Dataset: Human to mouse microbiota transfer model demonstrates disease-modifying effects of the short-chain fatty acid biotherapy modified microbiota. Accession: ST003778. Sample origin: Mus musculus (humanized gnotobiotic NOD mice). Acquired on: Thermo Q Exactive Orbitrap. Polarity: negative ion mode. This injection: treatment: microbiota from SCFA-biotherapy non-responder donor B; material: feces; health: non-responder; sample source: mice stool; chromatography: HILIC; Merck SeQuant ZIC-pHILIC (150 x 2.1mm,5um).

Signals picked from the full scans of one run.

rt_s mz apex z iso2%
775 302.088 6.1e5 - -
775 468.172 4.5e5 - -
775 307.098 3.5e5 - -
775 264.073 2.8e5 - -
776 158.119 2.0e6 1 -
776 348.081 6.7e5 - -
776 99.045 6.2e5 - -
776 347.097 2.5e5 - -
776 390.136 2.5e5 - -
777 253.093 1.9e6 1 -
777 165.026 3.3e5 - -
777 545.171 3.1e5 - -
777 359.091 2.9e5 - -
777 330.131 2.8e5 - -
777 273.121 2.6e5 - -
777 339.192 2.5e5 - -
777 432.151 2.5e5 - -
778 354.142 4.1e5 - -
778 183.027 4.0e5 - -
778 328.133 3.8e5 - -
779 185.012 7.9e5 - -
779 144.103 4.4e5 - -
779 539.104 3.9e5 - -
779 139.038 3.0e5 - -
780 113.036 1.6e6 - -
780 289.069 7.7e5 - -
780 239.077 7.6e5 - -
780 132.067 5.8e5 - -
781 419.141 6.8e5 - -
781 362.109 2.5e5 - -
781 195.039 2.4e5 - -
782 362.183 1.7e6 1 -
782 282.109 1.6e6 - -
782 245.114 1.3e6 - -
782 190.094 9.3e5 - -
782 206.103 4.1e5 - -
782 232.093 2.9e5 - -
782 327.156 2.8e5 - -
783 343.031 9.3e5 - -
783 165.021 3.2e5 - -
783 165.053 2.8e5 - -
783 163.040 2.4e5 - -
784 237.040 2.4e6 1 -
784 267.072 1.6e6 - -
784 242.041 9.7e5 - -
784 151.061 4.7e5 - -
784 230.114 3.2e5 - -
784 511.085 3.0e5 - -
784 165.014 2.9e5 - -
784 165.029 2.5e5 - -
784 280.104 1.6e6 - -
784 281.088 1.0e6 - -
784 156.943 9.7e5 - -
784 258.109 8.4e5 - -
784 214.072 7.4e5 - -
784 180.060 6.9e5 - -
784 145.062 4.9e5 - -
784 187.022 4.9e5 - -
784 308.013 4.0e5 - -
784 300.072 4.0e5 - -
784 253.072 3.7e5 - -
785 242.067 6.8e5 - -
785 229.083 2.7e5 - -
785 369.082 2.5e5 - -
786 213.007 2.4e5 - -
787 275.076 8.1e5 - -
787 288.082 3.9e5 - -
787 547.186 2.9e5 - -
787 427.147 2.4e5 - -
788 296.086 9.0e5 - -
788 713.472 3.9e5 - -
788 234.062 3.8e5 - -
788 246.044 3.2e5 - -
788 450.125 2.8e5 - -
788 161.057 2.4e5 - -
788 195.992 2.4e5 - -
789 201.040 1.2e6 - -
789 289.092 5.6e5 - -
789 403.103 3.8e5 - -
789 202.083 3.6e5 - -
789 489.146 2.9e5 - -
789 297.084 2.8e5 - -
789 345.109 2.7e5 - -
789 317.100 2.5e5 - -
789 492.182 2.4e5 - -
790 94.980 1.8e6 - -
790 428.142 1.1e6 1 -
790 391.075 3.9e5 - -
790 677.212 2.6e5 - -
791 195.076 2.5e5 - -
792 256.059 5.5e5 - -
792 343.103 4.4e5 - -
793 244.046 1.0e6 - -
793 164.039 6.4e5 - -
793 314.071 3.5e5 - -
793 293.045 3.4e5 - -
793 279.072 3.2e5 - -
794 359.075 5.0e5 - -
794 222.915 3.4e5 - -
794 461.151 3.2e5 - -
794 356.059 3.0e5 - -
794 386.130 2.8e5 - -
794 165.065 2.4e5 - -
794 94.980 1.8e6 - -
795 411.058 6.3e5 - -
796 304.104 1.5e6 - -
796 256.094 1.0e6 - -
796 140.966 3.4e5 - -
797 318.131 1.4e6 - -
797 352.125 3.3e5 - -
797 87.009 2.9e5 - -
798 232.083 1.3e6 - -
798 201.124 4.7e5 - -
798 221.012 3.9e5 - -
798 279.096 2.7e5 - -
799 309.102 3.4e5 - -
799 225.060 2.8e5 - -
800 174.077 1.1e6 - -
800 173.093 1.1e6 - -
800 335.123 6.3e5 1 -
800 244.166 2.6e5 - -
801 330.081 3.9e5 - -
801 244.094 3.1e5 - -
802 308.099 2.5e6 - -
802 426.127 5.7e5 - -
802 335.078 3.8e5 - -
803 251.056 1.4e6 1 -
803 207.030 1.2e6 - -
803 189.077 8.4e5 - -
803 115.004 4.3e5 - -
804 194.033 4.5e5 - -
804 317.085 2.7e5 - -
805 224.056 2.1e6 - -
805 364.049 3.8e5 - -
805 353.147 2.4e5 - -
805 257.114 1.9e6 - -
805 294.084 1.6e6 1 -
805 488.308 3.9e5 - -
805 310.079 3.9e5 - -
806 235.046 4.2e5 - -
806 399.152 3.5e5 - -
806 224.020 3.1e5 - -
807 295.103 2.1e6 - -
807 197.045 7.0e5 - -
807 236.057 3.0e5 - -
807 191.067 2.8e5 - -
808 487.305 1.2e6 - -
808 345.142 4.6e5 - -
808 405.048 4.0e5 - -
808 94.030 3.1e5 - -
808 188.986 2.5e5 - -
808 263.113 2.4e5 - -
809 94.980 2.0e6 - -
809 238.072 1.9e6 - -
809 418.146 7.0e5 - -
809 274.056 4.9e5 - -
809 489.302 4.8e5 - -
809 331.081 3.9e5 - -
809 351.039 3.5e5 - -
809 462.237 3.2e5 - -
809 366.046 2.8e5 - -
809 234.044 2.4e5 - -
810 326.087 2.4e5 - -
810 448.146 2.4e5 - -
811 163.025 8.4e5 - -
811 226.072 7.1e5 - -
811 187.061 6.5e5 - -
811 194.082 3.3e5 - -
812 241.131 2.1e6 1 -
812 273.146 4.6e5 - -
812 327.117 4.3e5 - -
813 334.077 1.7e6 - -
813 441.258 1.1e6 - -
813 306.106 4.7e5 - -
813 195.008 4.0e5 - -
813 355.149 3.8e5 - -
813 358.056 2.5e5 - -
814 271.130 8.4e5 - -
814 356.157 2.8e5 - -
814 213.088 2.4e5 - -
815 212.056 1.1e6 - -
815 297.107 6.4e5 - -
815 243.062 4.1e5 - -
815 237.124 2.7e5 - -
816 302.136 1.3e6 - -
816 294.009 3.3e5 - -
816 375.139 2.9e5 - -
816 364.170 2.6e5 - -
816 266.069 2.5e5 - -
816 303.061 2.3e5 - -
816 362.132 3.5e5 - -
817 301.104 1.6e6 - -
817 191.056 1.5e6 - -
817 318.066 4.8e5 - -
817 338.110 3.1e5 - -
817 184.073 2.5e5 - -
818 363.166 1.2e6 - -
818 228.037 1.2e6 - -
818 360.142 8.1e5 - -
818 209.045 4.8e5 - -
818 283.104 4.7e5 - -
818 405.150 4.1e5 - -
819 456.174 3.8e5 - -
819 507.245 3.4e5 - -
820 186.575 3.7e5 - -
820 107.049 3.0e5 - -
820 123.069 2.5e5 - -
820 148.061 2.4e5 - -
821 205.035 2.3e6 1 -
821 167.065 1.2e6 - -
821 324.131 5.0e5 - -
821 154.018 4.0e5 - -
821 152.986 3.8e5 - -
821 414.138 3.4e5 - -
822 250.045 5.7e5 - -
822 253.119 4.5e5 - -
822 238.083 4.4e5 - -
822 179.567 3.0e5 - -
822 245.093 2.9e5 - -
823 296.077 8.8e5 - -
823 266.028 4.4e5 - -
823 219.087 2.9e5 - -
823 679.228 2.8e5 - -
823 459.172 2.6e5 - -
823 163.040 2.4e5 - -
824 339.093 1.1e6 - -
824 272.089 9.9e5 - -
824 286.105 9.3e5 - -
824 333.131 4.1e5 - -
824 368.038 2.8e5 - -
824 390.151 2.5e5 - -
825 94.980 2.0e6 - -
825 160.061 7.2e5 - -
825 355.113 6.9e5 - -
825 327.088 6.5e5 - -
825 197.012 3.7e5 - -
825 152.035 3.2e5 - -
825 299.041 3.1e5 - -
825 167.059 2.4e5 - -
825 267.051 2.3e5 - -
826 374.157 1.1e6 1 -
826 222.020 3.7e5 - -
826 337.072 2.7e5 - -
826 258.061 1.1e6 - -
826 196.025 6.7e5 - -
826 182.057 5.0e5 - -
827 516.101 2.4e5 - -
828 373.135 3.3e5 - -
828 289.105 3.1e5 - -
829 186.052 2.5e5 - -
830 239.115 9.6e5 - -
830 203.104 9.4e5 - -
830 312.120 4.5e5 - -
830 343.061 4.1e5 - -
830 531.124 3.9e5 - -
830 206.067 3.6e5 - -
831 231.098 9.3e5 - -
831 419.167 4.4e5 - -
832 265.057 3.6e5 - -
832 359.146 2.4e5 - -
834 373.161 4.8e5 - -
834 292.090 2.8e5 - -
835 172.061 2.4e5 - -
835 272.173 2.3e5 - -
836 310.078 4.1e5 - -
836 385.044 3.0e5 - -
836 270.109 2.2e6 1 -
836 199.061 4.4e5 - -
836 394.125 3.9e5 - -
836 284.039 3.3e5 - -
836 176.044 3.3e5 - -
837 210.077 4.0e5 - -
837 274.081 3.9e5 - -
837 292.105 3.7e5 - -
837 230.013 3.3e5 - -
837 332.111 2.9e5 - -
838 224.068 9.0e5 - -
838 223.025 3.5e5 - -
839 181.072 9.3e5 - -
839 371.158 5.2e5 - -
839 335.093 3.5e5 - -
841 176.056 1.0e6 - -
841 126.530 4.4e5 - -
841 248.114 3.9e5 - -
841 88.040 3.5e5 - -
841 350.158 2.6e5 - -
842 261.109 4.1e5 - -
842 161.999 3.1e5 - -
842 366.140 2.6e5 - -
842 244.166 2.4e5 - -
843 306.092 1.2e6 1 -
843 341.134 4.1e5 - -
844 277.056 3.9e5 - -
845 333.028 7.9e5 1 -
845 204.071 5.2e5 - -
846 243.018 1.0e6 - -
846 202.036 7.5e5 - -
846 391.135 4.4e5 - -
846 225.049 3.3e5 - -
846 345.166 2.6e5 - -
847 94.981 2.3e6 - -
847 191.020 1.5e6 - -
847 275.089 1.0e6 - -
847 129.019 6.6e5 - -
847 185.057 4.8e5 - -
847 342.141 2.5e5 - -
847 222.098 7.6e5 - -
847 234.098 2.6e5 - -
848 335.146 5.3e5 - -
848 190.051 4.1e5 - -
848 295.129 3.3e5 - -
848 169.051 2.6e5 - -
848 343.150 2.6e5 - -
848 158.046 2.5e5 - -
849 472.158 4.9e5 - -
849 325.115 4.3e5 - -
850 124.040 9.9e5 - -
850 217.119 6.2e5 - -
850 203.056 4.6e5 - -
850 547.187 2.9e5 - -
850 196.054 2.9e5 - -
850 220.062 2.4e5 - -
852 311.122 6.8e5 - -
853 313.056 3.2e5 - -
853 314.087 2.8e5 - -
854 207.992 1.5e6 1 -
854 248.077 1.1e6 - -
854 288.121 8.9e5 - -
854 246.061 7.1e5 - -
854 286.091 6.0e5 - -
854 245.043 4.6e5 - -
855 281.125 1.5e6 1 -
855 509.093 7.8e5 1 -
855 245.066 6.9e5 - -
855 173.045 4.7e5 - -
855 157.014 4.4e5 - -
855 401.120 2.9e5 - -
855 331.151 2.7e5 - -
856 144.067 1.1e6 - -
856 269.114 6.0e5 - -
856 306.119 5.1e5 - -
856 428.167 3.7e5 - -
857 415.171 1.1e6 - -
857 392.194 4.5e5 - -
857 98.967 4.5e5 - -
858 320.044 7.4e5 - -
858 209.066 5.5e5 - -
858 254.044 2.7e5 - -
858 321.095 2.9e5 - -
859 218.067 1.9e6 - -
859 96.970 1.3e6 - -
859 294.102 4.2e5 - -
859 237.007 3.2e5 - -
860 377.168 4.0e5 - -
860 387.152 4.0e5 - -
860 231.062 3.8e5 - -
860 365.107 3.5e5 - -
860 449.130 2.8e5 - -
860 357.141 2.6e5 - -
861 131.046 3.9e5 - -
862 329.104 7.6e5 - -
862 314.101 5.0e5 - -
863 274.128 6.2e5 - -
863 289.070 4.2e5 - -
863 416.175 3.3e5 - -
864 230.067 1.9e6 - -
864 328.089 1.4e6 - -
864 314.055 3.9e5 - -
864 250.039 2.9e5 - -
864 399.152 2.8e5 - -
864 288.071 2.7e5 - -
864 233.078 2.5e5 - -
865 470.147 4.1e5 - -
865 170.046 3.8e5 - -
865 138.067 2.6e5 - -
866 382.198 3.7e5 - -
867 94.980 2.2e6 - -
867 216.051 1.2e6 - -
867 253.093 5.5e5 - -
867 300.139 4.3e5 - -
867 464.215 3.9e5 - -
867 182.057 3.7e5 - -
867 254.078 3.3e5 - -
867 412.091 2.5e5 - -
867 442.155 2.3e5 - -
868 255.051 9.7e5 - -
868 341.109 2.2e6 1 -
868 249.097 1.8e6 - -
868 121.029 5.3e5 - -
868 201.124 5.0e5 - -
868 229.120 3.7e5 - -
868 467.139 3.1e5 - -
868 485.150 3.0e5 - -
868 171.030 2.9e5 - -
868 283.071 2.8e5 - -
869 205.072 1.1e6 - -
869 239.077 8.9e5 - -
869 311.099 6.7e5 - -
869 430.158 6.1e5 - -
869 227.091 3.2e5 - -
